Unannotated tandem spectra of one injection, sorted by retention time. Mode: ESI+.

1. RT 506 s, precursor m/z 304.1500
<mass_to_charge>147.044 149.060 173.060 195.117 207.117 208.088 223.112 241.123 269.117 287.128</mass_to_charge>
<height>0.837 0.258 0.057 0.030 0.037 0.083 1.000 0.278 0.352 0.445</height>

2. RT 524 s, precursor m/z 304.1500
<mass_to_charge>147.044 149.060 173.060 208.088 223.112 241.122 269.117 287.128</mass_to_charge>
<height>1.000 0.212 0.070 0.064 0.708 0.221 0.440 0.246</height>

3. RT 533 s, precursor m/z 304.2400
<mass_to_charge>90.055 91.058 147.044 149.060 165.155 208.088 223.112 241.123 269.117 287.128</mass_to_charge>
<height>0.340 0.139 0.608 0.237 0.089 0.084 1.000 0.314 0.330 0.308</height>

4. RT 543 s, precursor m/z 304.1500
<mass_to_charge>147.044 149.060 195.117 208.089 223.112 225.128 241.123 251.107 269.117 287.128</mass_to_charge>
<height>0.895 0.210 0.049 0.084 1.000 0.079 0.480 0.066 0.241 0.391</height>

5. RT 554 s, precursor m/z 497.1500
<mass_to_charge>79.055 81.070 85.065 89.042 91.054 93.070 95.086 105.070 119.086 497.146</mass_to_charge>
<height>0.233 0.247 0.303 0.259 0.278 0.376 0.248 0.242 0.226 1.000</height>

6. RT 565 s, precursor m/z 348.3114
<mass_to_charge>85.101 88.076 101.060 118.086 144.102 162.113 313.179 330.303 331.193 348.314</mass_to_charge>
<height>0.036 0.076 0.030 0.430 0.056 0.152 0.032 0.038 0.036 1.000</height>

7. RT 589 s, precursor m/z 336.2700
<mass_to_charge>101.023 111.008 129.018 139.003 143.034 157.013 185.081 217.107 259.154 336.269</mass_to_charge>
<height>0.043 0.030 1.000 0.043 0.366 0.048 0.875 0.186 0.068 0.668</height>

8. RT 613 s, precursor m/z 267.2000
<mass_to_charge>98.984 119.086 133.102 155.047 165.091 189.166 207.175 211.110 217.159 235.170</mass_to_charge>
<height>1.000 0.030 0.040 0.084 0.029 0.082 0.175 0.025 0.060 0.371</height>

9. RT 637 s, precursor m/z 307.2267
<mass_to_charge>159.117 163.112 177.128 201.128 229.195 247.170 247.206 257.190 275.201 307.225</mass_to_charge>
<height>0.209 0.209 0.272 0.210 0.194 0.188 0.315 0.422 1.000 0.837</height>

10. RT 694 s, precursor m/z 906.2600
<mass_to_charge>91.058 167.056 221.085 225.043 239.095 285.009 299.062 355.071 359.029 429.089</mass_to_charge>
<height>0.765 0.440 0.272 0.563 0.727 0.517 0.895 0.998 1.000 0.662</height>

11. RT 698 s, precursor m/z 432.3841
<mass_to_charge>93.070 107.086 109.102 110.097 133.101 150.128 151.112 168.139 265.254 282.279</mass_to_charge>
<height>0.961 0.120 0.136 0.172 0.857 0.183 0.526 1.000 0.132 0.662</height>

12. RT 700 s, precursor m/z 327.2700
<mass_to_charge>81.070 88.076 89.079 140.144 141.147 212.165 213.168 285.298 286.302 327.272</mass_to_charge>
<height>0.022 0.041 0.021 0.051 0.036 0.050 0.077 0.226 1.000 0.105</height>

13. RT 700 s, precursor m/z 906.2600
<mass_to_charge>91.058 167.056 221.084 225.043 239.096 285.010 299.062 355.071 359.029 429.088</mass_to_charge>
<height>0.710 0.472 0.306 0.585 0.647 0.475 0.782 0.998 1.000 0.583</height>

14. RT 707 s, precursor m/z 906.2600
<mass_to_charge>91.058 149.045 167.056 225.043 239.095 285.010 299.062 355.070 359.029 429.089</mass_to_charge>
<height>0.706 0.281 0.497 0.493 0.748 0.473 0.833 0.741 1.000 0.635</height>

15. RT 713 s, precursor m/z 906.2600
<mass_to_charge>91.058 149.045 167.056 225.044 239.095 285.010 299.062 355.071 359.029 429.089</mass_to_charge>
<height>0.690 0.302 0.454 0.490 0.658 0.518 0.808 0.766 1.000 0.582</height>

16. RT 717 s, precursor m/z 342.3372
<mass_to_charge>118.086 310.254 342.341</mass_to_charge>
<height>1.000 0.052 0.986</height>

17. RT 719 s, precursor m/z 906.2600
<mass_to_charge>91.058 149.045 167.056 225.043 239.095 285.010 299.062 355.071 359.029 429.089</mass_to_charge>
<height>0.689 0.304 0.506 0.562 0.721 0.481 0.897 0.887 1.000 0.625</height>

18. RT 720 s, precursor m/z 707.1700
<mass_to_charge>91.058 186.149 225.063 301.061 302.063 357.068 361.027 362.027 587.412 707.172</mass_to_charge>
<height>0.338 0.079 0.113 0.116 0.078 0.130 0.081 0.101 0.110 1.000</height>

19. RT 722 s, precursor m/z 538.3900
<mass_to_charge>91.057 149.045 167.056 169.052 283.053 299.062 300.062 301.059 346.975 417.035</mass_to_charge>
<height>0.216 0.246 0.432 0.135 0.116 0.820 0.424 1.000 0.217 0.181</height>

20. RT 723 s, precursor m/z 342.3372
<mass_to_charge>118.086 310.255 342.340</mass_to_charge>
<height>1.000 0.046 0.859</height>

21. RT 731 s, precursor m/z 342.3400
<mass_to_charge>118.086 310.254 342.339</mass_to_charge>
<height>1.000 0.048 0.883</height>

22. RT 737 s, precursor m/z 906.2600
<mass_to_charge>91.058 167.056 221.085 225.043 239.095 285.010 299.062 355.071 359.029 429.089</mass_to_charge>
<height>0.662 0.484 0.325 0.440 0.630 0.458 0.812 0.825 1.000 0.661</height>

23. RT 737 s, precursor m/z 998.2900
<mass_to_charge>91.058 149.045 167.056 225.043 285.010 299.062 355.071 359.029 371.102 429.090</mass_to_charge>
<height>0.625 0.145 0.262 0.234 0.739 0.766 1.000 0.730 0.210 0.296</height>

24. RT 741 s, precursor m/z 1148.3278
<mass_to_charge>91.058 167.056 225.044 285.010 299.062 355.070 356.071 357.069 359.029 360.031</mass_to_charge>
<height>1.000 0.430 0.293 0.739 0.671 0.872 0.336 0.307 0.793 0.271</height>

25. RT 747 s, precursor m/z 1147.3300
<mass_to_charge>91.058 167.056 285.010 286.010 299.062 355.071 356.071 359.029 360.030 429.089</mass_to_charge>
<height>0.833 0.297 0.760 0.250 0.730 1.000 0.483 0.842 0.318 0.319</height>

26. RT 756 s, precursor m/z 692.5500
<mass_to_charge>79.978 81.053 91.867 158.964 216.925 226.953 588.472 589.472 590.479 692.547</mass_to_charge>
<height>0.007 0.007 0.008 0.012 0.011 0.010 0.050 0.103 0.245 1.000</height>

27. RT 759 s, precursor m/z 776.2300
<mass_to_charge>91.057 167.056 223.064 225.043 285.010 299.061 355.070 359.029 371.102 429.089</mass_to_charge>
<height>0.434 0.200 0.273 0.217 0.583 0.754 1.000 0.552 0.273 0.247</height>

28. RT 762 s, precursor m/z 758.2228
<mass_to_charge>91.058 149.045 167.056 225.043 239.095 285.010 299.062 355.071 359.029 415.036</mass_to_charge>
<height>0.266 0.192 0.339 0.171 0.240 0.133 1.000 0.153 0.366 0.133</height>

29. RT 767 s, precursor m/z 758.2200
<mass_to_charge>91.057 149.045 167.056 225.043 239.095 281.051 299.062 344.977 359.029 415.037</mass_to_charge>
<height>0.283 0.187 0.333 0.176 0.235 0.133 1.000 0.166 0.385 0.152</height>

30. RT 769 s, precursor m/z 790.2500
<mass_to_charge>91.058 167.056 225.044 237.080 285.010 299.062 355.071 359.029 371.103 429.089</mass_to_charge>
<height>0.595 0.224 0.230 1.000 0.580 0.869 0.940 0.713 0.176 0.270</height>

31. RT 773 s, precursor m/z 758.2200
<mass_to_charge>91.057 149.045 167.056 225.043 239.095 299.062 344.977 355.070 359.029 415.037</mass_to_charge>
<height>0.278 0.187 0.335 0.179 0.230 1.000 0.154 0.136 0.376 0.148</height>

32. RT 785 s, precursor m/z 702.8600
<mass_to_charge>82.027 90.883 90.977 158.964 216.885 226.952 227.200 362.926 601.210</mass_to_charge>
<height>0.032 0.034 0.265 0.348 0.039 1.000 0.050 0.249 0.046</height>

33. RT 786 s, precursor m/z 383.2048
<mass_to_charge>90.977 135.118 218.869 239.090 276.875 323.147 327.143 336.894 342.159 383.206</mass_to_charge>
<height>0.452 0.029 0.035 0.183 0.046 0.732 0.106 0.114 0.192 1.000</height>

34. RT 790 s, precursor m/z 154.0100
<mass_to_charge>84.960 89.002 90.001 99.987 101.011 102.970 112.967 112.978 113.964 130.978</mass_to_charge>
<height>1.000 0.208 0.468 0.253 0.309 0.140 0.837 0.166 0.234 0.183</height>

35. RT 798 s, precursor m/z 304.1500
<mass_to_charge>84.960 147.044 149.060 157.014 197.133 223.112 225.128 241.123 269.117 287.128</mass_to_charge>
<height>0.073 0.824 0.184 0.064 0.040 1.000 0.120 0.528 0.568 0.939</height>

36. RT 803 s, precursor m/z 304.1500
<mass_to_charge>147.044 149.060 173.060 197.133 208.088 223.112 225.128 241.123 269.118 287.128</mass_to_charge>
<height>0.777 0.203 0.043 0.070 0.061 1.000 0.115 0.514 0.489 0.832</height>

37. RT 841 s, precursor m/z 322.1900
<mass_to_charge>129.018 139.003 157.013 185.081 203.092 226.131 244.141 254.126 259.154 272.137</mass_to_charge>
<height>1.000 0.069 0.082 0.741 0.117 0.044 0.021 0.021 0.052 0.049</height>

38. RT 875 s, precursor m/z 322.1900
<mass_to_charge>129.018 139.002 157.013 185.081 203.091 226.132 230.126 254.126 259.155 272.137</mass_to_charge>
<height>1.000 0.027 0.084 0.743 0.114 0.026 0.026 0.028 0.088 0.070</height>

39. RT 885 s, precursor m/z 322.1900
<mass_to_charge>129.018 139.003 157.014 185.081 203.091 213.077 244.142 259.154 272.137 304.160</mass_to_charge>
<height>1.000 0.032 0.039 0.708 0.130 0.025 0.036 0.068 0.043 0.024</height>

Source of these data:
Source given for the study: environmental samples
Instrument: Q Exactive
Preparation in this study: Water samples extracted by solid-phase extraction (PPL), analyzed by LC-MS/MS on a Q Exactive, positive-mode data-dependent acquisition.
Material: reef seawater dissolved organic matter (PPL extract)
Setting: coral reef, Moorea
Extract: solid-phase extraction (PPL)
Study: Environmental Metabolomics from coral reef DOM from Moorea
